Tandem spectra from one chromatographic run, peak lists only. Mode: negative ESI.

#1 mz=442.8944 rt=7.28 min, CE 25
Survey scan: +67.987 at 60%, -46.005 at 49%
<pre>
(91.076 279)
(102.955 1000)
(211.235 278)
(218.828 277)
</pre>

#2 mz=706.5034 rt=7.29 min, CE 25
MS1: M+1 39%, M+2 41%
<pre>
(131.109 336)
(155.105 317)
(156.951 408)
(397.293 362)
(406.496 354)
(499.008 345)
(670.527 466)
(706.499 1000)
</pre>

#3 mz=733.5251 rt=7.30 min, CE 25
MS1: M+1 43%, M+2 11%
<pre>
(267.233 763)
(609.154 492)
(652.286 512)
(673.524 1000)
</pre>

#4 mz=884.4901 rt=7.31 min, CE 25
<pre>
(112.984 1000)
(152.995 233)
(223.001 234)
(241.012 700)
(281.248 445)
(282.252 313)
(303.234 539)
(304.236 436)
(417.243 172)
(580.303 192)
</pre>

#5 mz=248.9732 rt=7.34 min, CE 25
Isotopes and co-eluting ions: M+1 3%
<pre>
(112.984 16)
(248.973 1000)
</pre>

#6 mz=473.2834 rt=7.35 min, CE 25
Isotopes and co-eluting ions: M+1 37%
<pre>
(76.780 598)
(89.045 675)
(97.478 1000)
(103.758 644)
(242.150 622)
</pre>

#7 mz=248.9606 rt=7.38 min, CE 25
<pre>
(112.984 1000)
</pre>

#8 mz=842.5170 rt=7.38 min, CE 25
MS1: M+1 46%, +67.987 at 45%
<pre>
(112.984 1000)
(166.954 91)
(205.910 95)
(530.064 100)
</pre>

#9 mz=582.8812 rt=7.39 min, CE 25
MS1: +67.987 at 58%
<pre>
(156.024 254)
(163.129 254)
(174.955 1000)
(242.943 894)
(250.246 246)
(420.741 249)
(447.466 295)
(474.569 253)
</pre>

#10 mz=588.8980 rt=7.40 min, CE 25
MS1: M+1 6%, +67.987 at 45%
<pre>
(80.643 257)
(85.211 248)
(85.293 254)
(97.480 483)
(112.984 1000)
(142.496 247)
(231.236 277)
(248.959 474)
</pre>

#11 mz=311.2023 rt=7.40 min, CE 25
<pre>
(87.106 55)
(146.960 79)
(149.096 181)
(159.023 57)
(174.955 1000)
(242.943 68)
(254.774 59)
(311.199 849)
</pre>

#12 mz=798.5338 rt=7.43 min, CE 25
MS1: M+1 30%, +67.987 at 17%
<pre>
(205.231 385)
(210.840 447)
(222.075 461)
(281.248 928)
(282.252 613)
(303.234 1000)
(305.250 631)
(493.068 457)
(797.001 456)
(798.526 553)
</pre>

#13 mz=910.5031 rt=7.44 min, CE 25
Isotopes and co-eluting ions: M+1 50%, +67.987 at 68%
<pre>
(112.984 1000)
(125.063 84)
(166.976 84)
(180.972 89)
(736.392 114)
</pre>

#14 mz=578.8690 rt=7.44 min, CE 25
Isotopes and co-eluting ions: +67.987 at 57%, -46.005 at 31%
<pre>
(79.235 743)
(97.475 1000)
(97.481 941)
(165.760 771)
(254.802 828)
(273.232 908)
(529.999 980)
</pre>

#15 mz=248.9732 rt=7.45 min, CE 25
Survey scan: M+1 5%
<pre>
(112.984 16)
(248.973 1000)
</pre>

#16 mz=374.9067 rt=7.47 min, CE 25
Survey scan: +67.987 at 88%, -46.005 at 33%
<pre>
(86.056 125)
(95.240 146)
(95.645 132)
(97.476 168)
(102.955 1000)
(112.984 216)
(208.562 122)
</pre>

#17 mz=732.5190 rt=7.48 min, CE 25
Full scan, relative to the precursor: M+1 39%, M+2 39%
<pre>
(97.885 538)
(177.094 568)
(216.222 582)
(732.514 1000)
</pre>

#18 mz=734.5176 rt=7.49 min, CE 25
<pre>
(78.957 51)
(140.937 25)
(168.042 131)
(327.071 26)
(628.170 24)
(673.533 47)
(674.532 1000)
(734.519 27)
</pre>

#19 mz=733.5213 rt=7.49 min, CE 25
<pre>
(78.958 54)
(168.042 163)
(673.529 1000)
(733.515 24)
</pre>

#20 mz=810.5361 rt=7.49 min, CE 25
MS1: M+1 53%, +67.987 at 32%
<pre>
(77.738 94)
(97.477 637)
(99.290 87)
(99.791 93)
(105.976 119)
(112.984 1000)
(332.834 104)
</pre>

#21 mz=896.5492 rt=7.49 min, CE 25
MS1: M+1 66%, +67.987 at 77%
<pre>
(197.998 53)
(241.012 198)
(241.217 94)
(288.293 191)
(289.011 54)
(377.210 117)
(539.265 113)
(604.427 62)
(647.850 57)
(828.563 1000)
</pre>

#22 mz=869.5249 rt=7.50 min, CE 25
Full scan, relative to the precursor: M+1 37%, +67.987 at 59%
<pre>
(89.237 94)
(97.477 141)
(112.985 1000)
(144.799 98)
(580.044 285)
</pre>

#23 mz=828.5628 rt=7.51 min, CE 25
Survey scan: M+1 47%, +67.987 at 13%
<pre>
(92.065 62)
(152.995 101)
(223.001 57)
(241.012 321)
(241.217 286)
(288.293 284)
(297.037 47)
(377.210 170)
(539.263 146)
(828.562 1000)
</pre>

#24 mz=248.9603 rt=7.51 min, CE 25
<pre>
(112.984 1000)
</pre>

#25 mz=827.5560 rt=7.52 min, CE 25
<pre>
(152.995 153)
(241.012 367)
(241.217 393)
(253.082 143)
(287.287 234)
(377.207 216)
(509.294 136)
(539.265 135)
(640.165 171)
(827.558 1000)
</pre>

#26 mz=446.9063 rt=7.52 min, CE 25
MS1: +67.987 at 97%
<pre>
(97.479 375)
(174.955 1000)
(183.328 145)
(242.943 419)
(286.646 136)
(345.458 146)
</pre>

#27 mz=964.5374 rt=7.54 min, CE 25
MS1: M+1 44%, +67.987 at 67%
<pre>
(201.220 89)
(241.012 257)
(241.216 163)
(288.293 120)
(290.955 89)
(339.172 96)
(539.268 118)
(682.629 94)
(781.059 89)
(828.562 1000)
</pre>

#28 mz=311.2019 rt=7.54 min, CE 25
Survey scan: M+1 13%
<pre>
(123.051 82)
(135.979 76)
(146.960 103)
(149.097 144)
(174.955 1000)
(311.199 964)
</pre>

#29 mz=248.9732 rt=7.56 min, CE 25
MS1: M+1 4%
<pre>
(112.984 15)
(248.973 1000)
</pre>

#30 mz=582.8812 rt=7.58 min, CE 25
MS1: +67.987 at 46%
<pre>
(80.113 285)
(174.196 272)
(174.955 983)
(227.926 335)
(242.943 1000)
(264.044 278)
(348.285 276)
(580.025 535)
(580.118 671)
</pre>

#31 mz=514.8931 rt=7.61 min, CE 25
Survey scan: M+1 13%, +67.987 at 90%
<pre>
(86.809 229)
(112.742 203)
(174.956 1000)
(242.944 410)
</pre>

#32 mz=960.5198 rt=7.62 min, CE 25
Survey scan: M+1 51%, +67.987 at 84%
<pre>
(112.984 1000)
(129.975 46)
(156.860 45)
(161.833 43)
(168.090 49)
(180.974 46)
(216.126 50)
(380.205 49)
</pre>

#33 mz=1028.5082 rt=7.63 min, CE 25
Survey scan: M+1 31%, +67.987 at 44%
<pre>
(112.984 1000)
(183.826 101)
(201.015 84)
(281.910 104)
(451.810 100)
(778.853 94)
</pre>

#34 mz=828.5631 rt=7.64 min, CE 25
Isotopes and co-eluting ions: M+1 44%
<pre>
(91.098 188)
(113.878 234)
(188.942 192)
(241.012 270)
(241.218 432)
(288.293 557)
(338.306 215)
(539.266 214)
(639.338 223)
(828.568 1000)
</pre>

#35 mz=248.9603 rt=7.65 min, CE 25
<pre>
(112.984 1000)
</pre>

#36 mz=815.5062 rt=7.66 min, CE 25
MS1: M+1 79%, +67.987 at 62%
<pre>
(112.985 101)
(255.233 1000)
(281.248 864)
(301.216 59)
(354.388 64)
(439.398 61)
(505.109 69)
(747.517 607)
</pre>

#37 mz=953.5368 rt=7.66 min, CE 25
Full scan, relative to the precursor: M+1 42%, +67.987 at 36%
<pre>
(86.915 92)
(152.074 89)
(241.012 195)
(281.248 276)
(305.249 218)
(313.868 88)
(513.996 117)
(517.819 119)
(885.549 1000)
(906.841 107)
</pre>

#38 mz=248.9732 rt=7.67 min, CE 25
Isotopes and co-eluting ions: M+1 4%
<pre>
(112.984 15)
(248.973 1000)
</pre>

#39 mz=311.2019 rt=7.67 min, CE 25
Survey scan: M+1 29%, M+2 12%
<pre>
(77.085 52)
(80.017 53)
(138.014 55)
(146.961 96)
(149.096 189)
(174.955 1000)
(259.267 57)
(311.199 987)
</pre>

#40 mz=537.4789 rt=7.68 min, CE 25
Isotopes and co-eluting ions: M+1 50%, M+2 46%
<pre>
(97.479 1000)
(302.214 577)
(495.954 594)
</pre>

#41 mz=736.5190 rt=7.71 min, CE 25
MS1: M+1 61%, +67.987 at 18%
<pre>
(215.186 133)
(227.201 1000)
(241.217 899)
(253.218 211)
(303.233 521)
(429.865 152)
(676.492 479)
</pre>

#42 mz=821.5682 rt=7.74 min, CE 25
<pre>
(105.074 58)
(117.892 68)
(152.995 164)
(241.163 66)
(283.266 1000)
(327.233 584)
(493.296 74)
(554.449 69)
(580.052 254)
</pre>

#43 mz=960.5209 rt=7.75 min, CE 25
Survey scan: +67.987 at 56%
<pre>
(112.984 1000)
(281.859 122)
(480.888 130)
(724.281 137)
</pre>

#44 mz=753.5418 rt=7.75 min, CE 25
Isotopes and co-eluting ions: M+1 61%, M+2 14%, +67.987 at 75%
<pre>
(78.957 212)
(152.995 384)
(241.217 1000)
(288.293 354)
(377.210 589)
(395.223 315)
(395.266 75)
(424.284 95)
(666.512 627)
(753.535 128)
</pre>

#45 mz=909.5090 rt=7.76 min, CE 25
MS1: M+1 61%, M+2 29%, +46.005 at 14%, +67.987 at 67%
<pre>
(102.955 94)
(174.783 46)
(230.028 39)
(281.249 1000)
(281.279 49)
(292.348 41)
(331.049 38)
(464.483 41)
(554.736 49)
(773.533 364)
</pre>

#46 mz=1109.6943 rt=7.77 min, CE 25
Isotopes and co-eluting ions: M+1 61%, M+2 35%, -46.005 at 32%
<pre>
(97.480 636)
(126.784 400)
(206.589 528)
(289.072 499)
(328.239 512)
(1063.689 1000)
</pre>

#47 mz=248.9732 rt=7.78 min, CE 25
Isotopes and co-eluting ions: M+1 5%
<pre>
(112.984 16)
(248.973 1000)
</pre>

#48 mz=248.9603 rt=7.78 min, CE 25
<pre>
(112.984 1000)
</pre>

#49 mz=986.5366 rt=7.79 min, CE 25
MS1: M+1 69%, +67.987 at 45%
<pre>
(112.984 1000)
(230.071 93)
(562.611 105)
(627.570 112)
</pre>

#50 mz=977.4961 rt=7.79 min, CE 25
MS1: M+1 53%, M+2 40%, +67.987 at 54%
<pre>
(102.955 118)
(112.984 113)
(281.248 1000)
(281.276 112)
(390.778 93)
(470.303 94)
(773.527 560)
</pre>

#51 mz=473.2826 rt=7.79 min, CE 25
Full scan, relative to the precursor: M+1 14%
<pre>
(82.388 85)
(97.477 141)
(108.586 85)
(112.511 84)
(117.983 77)
(159.397 89)
(351.345 82)
(473.283 1000)
</pre>

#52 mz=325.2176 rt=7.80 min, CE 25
<pre>
(97.480 65)
(137.434 60)
(149.096 63)
(153.402 62)
(232.492 57)
(257.613 70)
(259.395 55)
(325.217 1000)
</pre>

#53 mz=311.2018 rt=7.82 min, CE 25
<pre>
(75.778 55)
(82.241 61)
(97.475 88)
(97.480 108)
(115.536 68)
(149.096 144)
(174.955 896)
(236.656 59)
(311.200 1000)
</pre>

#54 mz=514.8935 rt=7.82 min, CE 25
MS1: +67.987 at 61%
<pre>
(174.955 1000)
(184.220 186)
(210.073 205)
(230.067 186)
(242.943 670)
</pre>

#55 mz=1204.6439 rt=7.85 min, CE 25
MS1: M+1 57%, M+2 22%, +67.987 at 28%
<pre>
(112.985 1000)
(113.023 125)
(161.045 167)
(201.009 149)
(230.002 147)
(312.943 123)
(698.555 172)
(1022.658 446)
(1023.963 151)
(1192.430 148)
</pre>

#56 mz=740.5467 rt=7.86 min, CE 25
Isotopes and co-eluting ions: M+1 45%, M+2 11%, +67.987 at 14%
<pre>
(152.995 82)
(171.006 26)
(241.217 381)
(288.293 1000)
(377.209 32)
(451.247 28)
(469.257 37)
(740.546 526)
</pre>

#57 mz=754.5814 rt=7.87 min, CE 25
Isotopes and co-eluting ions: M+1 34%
<pre>
(152.995 463)
(215.273 462)
(241.216 1000)
(242.220 627)
(253.217 691)
(288.294 537)
(318.318 464)
(376.662 470)
(487.742 453)
(667.517 927)
</pre>

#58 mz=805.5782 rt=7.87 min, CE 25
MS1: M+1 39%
<pre>
(75.916 94)
(76.975 64)
(80.956 65)
(112.984 1000)
(243.072 71)
(255.233 97)
(302.220 99)
(324.934 89)
(600.451 92)
</pre>

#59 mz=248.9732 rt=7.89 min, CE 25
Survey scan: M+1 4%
<pre>
(112.984 7)
(248.973 1000)
</pre>

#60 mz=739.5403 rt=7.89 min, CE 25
<pre>
(152.995 106)
(171.006 24)
(241.217 447)
(287.286 1000)
(377.211 36)
(451.248 31)
(469.260 25)
(693.590 31)
(739.541 558)
</pre>

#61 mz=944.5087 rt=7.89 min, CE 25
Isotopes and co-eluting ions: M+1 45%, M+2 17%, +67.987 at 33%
<pre>
(112.985 96)
(152.995 42)
(241.217 216)
(242.964 48)
(288.260 29)
(288.292 616)
(310.953 79)
(740.547 1000)
(740.683 35)
(808.529 49)
</pre>

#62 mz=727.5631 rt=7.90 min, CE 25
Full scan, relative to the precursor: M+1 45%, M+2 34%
<pre>
(97.477 1000)
(168.116 216)
(306.596 265)
(727.561 537)
</pre>

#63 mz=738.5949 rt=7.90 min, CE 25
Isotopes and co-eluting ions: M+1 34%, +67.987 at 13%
<pre>
(89.022 205)
(101.023 372)
(241.218 386)
(255.233 189)
(256.236 322)
(286.280 819)
(301.216 301)
(302.221 406)
(530.538 954)
(692.590 1000)
</pre>

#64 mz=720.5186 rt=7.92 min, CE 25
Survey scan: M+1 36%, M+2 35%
<pre>
(85.105 253)
(100.950 229)
(108.891 278)
(114.136 201)
(217.236 268)
(230.166 432)
(360.908 266)
(477.230 237)
(684.537 442)
(720.515 1000)
</pre>

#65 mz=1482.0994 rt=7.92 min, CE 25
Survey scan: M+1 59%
<pre>
(229.925 74)
(241.217 301)
(288.292 927)
(323.737 82)
(453.067 85)
(740.549 1000)
(1299.344 97)
</pre>

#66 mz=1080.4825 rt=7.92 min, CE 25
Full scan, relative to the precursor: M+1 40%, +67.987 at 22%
<pre>
(112.984 423)
(128.096 110)
(146.853 121)
(230.770 119)
(254.925 113)
(288.293 281)
(310.953 264)
(415.261 116)
(549.600 117)
(740.548 1000)
</pre>

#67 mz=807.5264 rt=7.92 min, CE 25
<pre>
(128.094 77)
(241.218 447)
(287.286 1000)
(402.905 95)
(410.280 103)
(469.258 113)
(516.511 100)
(660.004 96)
(739.542 954)
</pre>

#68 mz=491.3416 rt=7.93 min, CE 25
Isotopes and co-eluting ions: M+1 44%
<pre>
(77.048 42)
(244.019 43)
(345.345 50)
(433.263 1000)
(443.831 46)
</pre>

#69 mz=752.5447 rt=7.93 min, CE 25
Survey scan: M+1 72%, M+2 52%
<pre>
(114.922 448)
(213.197 468)
(491.108 521)
(716.554 759)
(752.544 1000)
</pre>

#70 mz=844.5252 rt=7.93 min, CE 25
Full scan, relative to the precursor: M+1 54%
<pre>
(100.932 434)
(115.919 1000)
(152.995 139)
(158.975 666)
(242.841 132)
(314.848 131)
(394.142 137)
(579.984 303)
(580.072 257)
</pre>

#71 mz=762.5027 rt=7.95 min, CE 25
<pre>
(89.023 140)
(253.217 172)
(257.227 253)
(281.249 668)
(301.217 1000)
(478.295 136)
(554.518 128)
(702.507 158)
(716.571 208)
(762.507 210)
</pre>

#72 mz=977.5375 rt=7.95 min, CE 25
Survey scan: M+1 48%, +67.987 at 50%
<pre>
(101.063 86)
(152.995 92)
(241.012 314)
(281.249 365)
(283.265 233)
(327.233 237)
(419.258 183)
(581.310 143)
(773.537 242)
(909.549 1000)
</pre>

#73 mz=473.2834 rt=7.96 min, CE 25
<pre>
(97.104 33)
(107.070 33)
(142.960 39)
(304.270 40)
(340.663 37)
(411.314 44)
(473.282 1000)
</pre>

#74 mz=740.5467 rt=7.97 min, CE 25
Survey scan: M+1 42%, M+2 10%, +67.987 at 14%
<pre>
(152.995 94)
(171.006 31)
(241.217 396)
(288.293 1000)
(377.210 31)
(451.245 21)
(469.258 40)
(740.546 521)
</pre>

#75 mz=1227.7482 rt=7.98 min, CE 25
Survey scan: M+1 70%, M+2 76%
<pre>
(109.847 203)
(151.861 249)
(221.154 1000)
(229.869 193)
(243.040 227)
(599.280 232)
(754.530 246)
(915.587 620)
(969.604 923)
</pre>

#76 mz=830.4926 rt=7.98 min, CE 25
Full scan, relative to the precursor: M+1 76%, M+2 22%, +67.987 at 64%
<pre>
(112.985 227)
(196.037 67)
(203.181 49)
(257.228 197)
(257.729 46)
(281.248 523)
(301.217 1000)
(478.293 103)
(525.923 45)
(762.508 366)
</pre>

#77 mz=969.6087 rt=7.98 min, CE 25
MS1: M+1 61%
<pre>
(205.159 662)
(315.109 229)
(533.273 1000)
(665.715 271)
(751.438 892)
(863.882 194)
(969.614 956)
</pre>

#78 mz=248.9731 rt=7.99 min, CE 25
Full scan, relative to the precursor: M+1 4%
<pre>
(112.984 14)
(248.973 1000)
</pre>

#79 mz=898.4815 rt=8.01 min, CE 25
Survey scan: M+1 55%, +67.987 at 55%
<pre>
(112.984 203)
(216.821 72)
(257.228 131)
(281.249 485)
(301.217 1000)
(449.344 73)
(478.302 99)
(658.988 73)
(712.852 89)
(762.509 699)
</pre>

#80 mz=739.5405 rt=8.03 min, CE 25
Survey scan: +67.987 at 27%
<pre>
(168.042 82)
(241.218 329)
(279.232 90)
(287.286 1000)
(346.217 80)
(403.028 78)
(449.917 82)
(645.822 85)
(687.550 448)
(739.540 559)
</pre>

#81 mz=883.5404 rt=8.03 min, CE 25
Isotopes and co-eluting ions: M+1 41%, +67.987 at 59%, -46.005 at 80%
<pre>
(112.984 1000)
(180.973 72)
(687.541 93)
(737.342 20)
</pre>

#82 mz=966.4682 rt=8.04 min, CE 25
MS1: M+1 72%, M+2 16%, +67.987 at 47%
<pre>
(112.984 918)
(146.176 334)
(301.216 1000)
(579.984 404)
(762.506 843)
</pre>

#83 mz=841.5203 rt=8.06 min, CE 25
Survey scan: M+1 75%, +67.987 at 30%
<pre>
(152.996 69)
(222.165 55)
(281.249 1000)
(286.084 57)
(350.770 61)
(480.939 58)
(773.534 556)
</pre>

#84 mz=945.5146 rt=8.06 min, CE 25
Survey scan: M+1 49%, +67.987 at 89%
<pre>
(104.952 48)
(146.960 97)
(174.955 1000)
(242.943 183)
(311.382 40)
(404.195 57)
(449.307 52)
(477.269 50)
(736.730 55)
(741.545 89)
</pre>

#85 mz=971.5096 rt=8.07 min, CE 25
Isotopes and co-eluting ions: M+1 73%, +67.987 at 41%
<pre>
(241.012 158)
(245.841 113)
(255.234 184)
(280.901 147)
(281.248 151)
(586.746 135)
(595.337 124)
(835.534 1000)
</pre>

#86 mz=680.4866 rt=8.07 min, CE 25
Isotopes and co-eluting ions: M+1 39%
<pre>
(198.944 197)
(224.068 178)
(332.758 196)
(395.391 1000)
(396.942 187)
(409.143 185)
(580.019 683)
(620.465 994)
</pre>

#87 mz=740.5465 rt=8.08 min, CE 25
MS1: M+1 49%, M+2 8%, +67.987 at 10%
<pre>
(152.995 101)
(241.217 353)
(288.293 1000)
(377.210 38)
(451.247 26)
(469.259 39)
(688.547 79)
(740.546 500)
</pre>

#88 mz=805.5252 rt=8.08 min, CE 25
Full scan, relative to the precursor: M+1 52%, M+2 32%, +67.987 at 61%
<pre>
(80.877 41)
(102.955 1000)
(109.957 35)
(346.172 37)
(375.153 44)
(523.580 38)
(580.397 36)
(687.545 155)
</pre>

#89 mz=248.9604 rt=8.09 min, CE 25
<pre>
(112.984 1000)
</pre>

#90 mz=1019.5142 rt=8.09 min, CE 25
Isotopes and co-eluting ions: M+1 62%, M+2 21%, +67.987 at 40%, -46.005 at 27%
<pre>
(97.063 41)
(112.984 1000)
(114.890 36)
(180.973 134)
(248.960 347)
(514.210 41)
(898.797 49)
</pre>

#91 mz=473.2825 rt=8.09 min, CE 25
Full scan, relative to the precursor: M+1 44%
<pre>
(155.116 19)
(229.858 22)
(456.783 20)
(473.282 1000)
</pre>

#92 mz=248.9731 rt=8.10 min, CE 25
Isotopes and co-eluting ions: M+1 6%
<pre>
(112.984 12)
(248.973 1000)
</pre>

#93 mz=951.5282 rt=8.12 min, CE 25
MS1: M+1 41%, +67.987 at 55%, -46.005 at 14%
<pre>
(112.984 1000)
(114.961 20)
(120.960 20)
(180.972 75)
(248.961 62)
(327.255 22)
(481.760 24)
(716.944 26)
</pre>

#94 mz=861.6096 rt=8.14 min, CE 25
<pre>
(89.023 91)
(101.023 105)
(113.023 71)
(152.995 174)
(223.001 133)
(241.012 514)
(281.249 1000)
(297.038 73)
(417.242 333)
(579.294 272)
</pre>

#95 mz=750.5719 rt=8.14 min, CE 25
<pre>
(168.042 70)
(227.201 1000)
(255.233 974)
(303.232 24)
(452.280 46)
(462.299 20)
(480.311 37)
(688.546 25)
(689.548 39)
(690.504 502)
</pre>

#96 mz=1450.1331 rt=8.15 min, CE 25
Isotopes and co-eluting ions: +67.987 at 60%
<pre>
(168.043 127)
(341.082 79)
(478.883 85)
(603.072 95)
(687.543 1000)
(688.548 786)
(798.877 80)
(865.299 81)
</pre>

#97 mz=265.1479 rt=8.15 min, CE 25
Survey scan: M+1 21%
<pre>
(96.959 73)
(97.477 16)
(112.984 12)
(197.634 12)
(233.357 13)
(265.148 1000)
</pre>

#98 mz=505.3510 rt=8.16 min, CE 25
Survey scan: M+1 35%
<pre>
(194.244 55)
(292.940 63)
(313.330 56)
(483.995 49)
(505.351 1000)
</pre>

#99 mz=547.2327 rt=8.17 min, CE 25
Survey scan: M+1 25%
<pre>
(161.893 107)
(162.893 1000)
(365.928 57)
(373.034 53)
</pre>

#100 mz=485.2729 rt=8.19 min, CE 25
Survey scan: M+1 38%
<pre>
(99.924 24)
(100.932 194)
(115.919 750)
(116.927 1000)
(281.002 24)
(412.034 23)
(485.273 285)
</pre>

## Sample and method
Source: Homo sapiens
Acquired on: Thermo Q Exactive Orbitrap
Genotype: STBD1 knockdown (shSTBD1)
Strain: RCC4
Extract: methanol-chloroform lipid extraction
Material: renal cancer cells
Method: negative ion mode
Medium: DMEM with 10% fetal bovine serum
Project: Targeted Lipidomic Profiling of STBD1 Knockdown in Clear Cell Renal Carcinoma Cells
